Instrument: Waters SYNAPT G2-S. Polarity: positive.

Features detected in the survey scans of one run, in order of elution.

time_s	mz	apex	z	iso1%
1009	663.6273	7.6e2	-	-
1009	839.6424	7.0e2	-	-
1009	579.5393	6.9e2	-	-
1009	432.2762	6.9e2	-	-
1009	328.2061	6.4e2	-	-
1009	841.6853	6.0e2	-	-
1009	526.4311	5.4e2	-	-
1009	804.6062	5.3e2	-	-
1009	678.4732	4.6e2	-	-
1013	817.6743	1.3e3	-	-
1013	779.1524	1.0e3	-	-
1013	283.1724	9.8e2	-	-
1013	580.5306	8.2e2	-	-
1013	312.3611	7.2e2	-	-
1013	178.1231	6.7e2	-	-
1013	566.5247	4.9e2	-	-
1013	365.2737	4.5e2	-	-
1013	235.1802	4.5e2	-	-
1013	717.5198	4.4e2	-	-
1017	665.4557	1.1e3	-	-
1017	459.2799	7.8e2	-	-
1017	468.3878	7.7e2	-	-
1017	150.1126	7.6e2	-	-
1017	780.6986	6.5e2	-	-
1017	765.5332	6.0e2	-	-
1017	728.5893	5.9e2	-	-
1017	347.3134	5.6e2	-	-
1021	815.6358	1.9e3	-	-
1021	831.6700	1.6e3	-	-
1021	523.6016	1.1e3	-	-
1021	690.1972	9.4e2	-	-
1021	224.1277	8.7e2	-	-
1021	313.3215	8.6e2	-	-
1021	186.1866	8.3e2	-	-
1021	520.1362	7.9e2	-	-
1021	614.4816	7.1e2	-	-
1021	436.3574	6.6e2	-	-
1021	825.7617	6.2e2	-	-
1021	793.6950	5.6e2	-	-
1021	847.6918	4.9e2	-	-
1021	761.5589	4.7e2	-	-
1026	209.1716	4.2e3	-	-
1026	614.1814	2.4e3	1	40
1026	206.1176	1.4e3	-	-
1026	311.2034	1.1e3	-	-
1026	186.1848	9.4e2	-	-
1026	837.7724	9.1e2	-	-
1026	640.5783	8.3e2	-	-
1026	195.1224	7.3e2	-	-
1026	327.3802	6.8e2	-	-
1026	503.3048	6.0e2	-	-
1026	285.2902	4.9e2	-	-
1029	789.6239	1.1e3	-	-
1029	512.4089	8.1e2	-	-
1029	759.5851	8.0e2	-	-
1029	371.3265	7.1e2	-	-
1029	237.0785	6.8e2	-	-
1029	281.1846	5.2e2	-	-
1029	766.6893	5.1e2	-	-
1029	208.1340	4.2e2	-	-
1034	710.2014	1.3e3	-	-
1034	752.2187	1.3e3	-	-
1034	227.2003	9.1e2	-	-
1034	441.3198	8.6e2	-	-
1034	811.7532	7.6e2	-	-
1034	327.0771	7.4e2	-	-
1034	733.5351	6.5e2	-	-
1034	252.1959	6.2e2	-	-
1034	220.1695	5.5e2	-	-
1034	236.2010	5.4e2	-	-
1034	222.0856	5.3e2	-	-
1034	819.6740	5.1e2	-	-
1034	830.6838	5.0e2	-	-
1034	846.6500	4.9e2	-	-
1034	236.1638	4.8e2	-	-
1038	764.2126	1.3e3	-	-
1038	286.3097	1.0e3	-	-
1038	813.6329	9.3e2	-	-
1038	848.7575	9.1e2	-	-
1038	688.5162	8.1e2	-	-
1038	745.5387	6.7e2	-	-
1038	717.5102	6.7e2	-	-
1038	612.5044	6.2e2	-	-
1038	839.2283	4.8e2	-	-
1041	308.1849	3.9e3	-	-
1041	705.1254	1.1e3	-	-
1041	259.2817	1.1e3	-	-
1041	584.4689	9.0e2	-	-
1041	608.3793	8.8e2	-	-
1041	407.3357	8.1e2	-	-
1041	803.6382	7.9e2	-	-
1041	789.5981	7.6e2	-	-
1041	773.5853	6.9e2	-	-
1041	483.3680	5.5e2	-	-
1041	267.9980	4.5e2	-	-
1046	322.2112	1.1e3	-	-
1046	312.3635	8.2e2	-	-
1046	839.6184	6.7e2	-	-
1046	831.6608	5.6e2	-	-
1050	796.7252	9.5e2	1	56
1050	256.2629	9.4e2	-	-
1050	760.5665	7.8e2	-	-
1050	790.6294	7.5e2	-	-
1050	535.4719	7.4e2	-	-
1050	175.1325	6.5e2	-	-
1050	520.1411	6.0e2	-	-
1050	288.2895	5.9e2	-	-
1050	735.5138	5.5e2	-	-
1050	133.1009	5.1e2	-	-
1050	506.1023	3.6e2	-	-
1055	837.2352	3.4e3	-	-
1055	538.1620	3.2e3	-	-
1055	751.2164	2.3e3	-	-
1055	750.5183	1.4e3	1	54
1055	380.2931	9.9e2	-	-
1055	652.4066	9.6e2	-	-
1055	764.5436	8.3e2	1	72
1055	669.6248	7.5e2	-	-
1055	570.4577	7.3e2	-	-
1055	808.7233	6.9e2	-	-
1055	628.5009	6.5e2	-	-
1055	838.7909	5.8e2	-	-
1055	495.2635	5.6e2	-	-
1055	324.2017	5.6e2	-	-
1055	151.0967	5.5e2	-	-
1055	759.5470	4.9e2	-	-
1055	282.2052	4.7e2	-	-
1058	663.4509	7.6e3	-	-
1058	688.1974	7.2e3	-	-
1058	668.6098	1.5e3	-	-
1058	415.2525	1.4e3	-	-
1058	710.1948	1.3e3	-	-
1058	309.1901	1.2e3	-	-
1058	432.2794	1.1e3	-	-
1058	810.7544	9.3e2	-	-
1058	796.7368	9.1e2	1	58
1058	820.7297	8.4e2	-	-
1058	354.2840	8.0e2	-	-
1058	836.7559	8.0e2	-	-
1058	701.4034	7.7e2	-	-
1058	268.3000	7.1e2	-	-
1058	703.4973	6.1e2	-	-
1058	162.0918	4.3e2	-	-
1058	181.1580	4.3e2	-	-
1063	845.6883	1.6e3	-	-
1063	841.6718	1.3e3	-	-
1063	286.3114	1.1e3	-	-
1063	259.2835	8.3e2	-	-
1063	696.4345	8.1e2	-	-
1063	299.1610	7.4e2	-	-
1063	411.3726	7.0e2	-	-
1063	221.1378	6.0e2	-	-
1063	546.3961	5.8e2	-	-
1063	170.1176	4.8e2	-	-
1067	399.2486	1.6e3	-	-
1067	210.1848	1.3e3	-	-
1067	794.7248	1.1e3	-	-
1067	614.1927	9.8e2	-	-
1067	212.1642	8.3e2	-	-
1067	804.6470	7.7e2	-	-
1067	570.4517	7.7e2	-	-
1067	355.2181	7.3e2	-	-
1067	251.0464	7.3e2	-	-
1067	269.2672	6.4e2	-	-
1067	776.5690	5.8e2	-	-
1067	804.6062	5.7e2	-	-
1067	838.2188	5.3e2	-	-
1070	327.2000	2.0e3	-	-
1070	369.3826	1.7e3	-	-
1070	556.4423	1.2e3	-	-
1070	615.1778	1.0e3	-	-
1070	505.0994	9.6e2	-	-
1070	539.1667	8.9e2	-	-
1070	732.5404	7.9e2	-	-
1070	226.1435	7.6e2	-	-
1070	262.1803	6.2e2	-	-
1070	284.2938	5.7e2	-	-
1070	533.3395	5.7e2	-	-
1070	228.1048	4.6e2	-	-
1070	849.7570	4.5e2	-	-
1070	689.4832	3.7e2	-	-
1075	664.4544	3.5e3	-	-
1075	149.0235	1.5e3	-	-
1075	539.1596	1.3e3	-	-
1075	476.3051	1.2e3	-	-
1075	764.2227	1.0e3	-	-
1075	417.0316	9.7e2	-	-
1075	644.4931	8.3e2	-	-
1075	523.4633	8.1e2	-	-
1075	824.7677	7.7e2	-	-
1075	551.3298	7.7e2	-	-
1075	740.4618	6.3e2	-	-
1075	271.1519	5.6e2	-	-
1075	209.0123	5.2e2	-	-
1075	750.5333	5.0e2	-	-
1075	469.3509	4.5e2	-	-
1075	198.1868	3.8e2	-	-
1079	237.1960	1.7e3	-	-
1079	845.7037	1.4e3	-	-
1079	195.1571	1.2e3	-	-
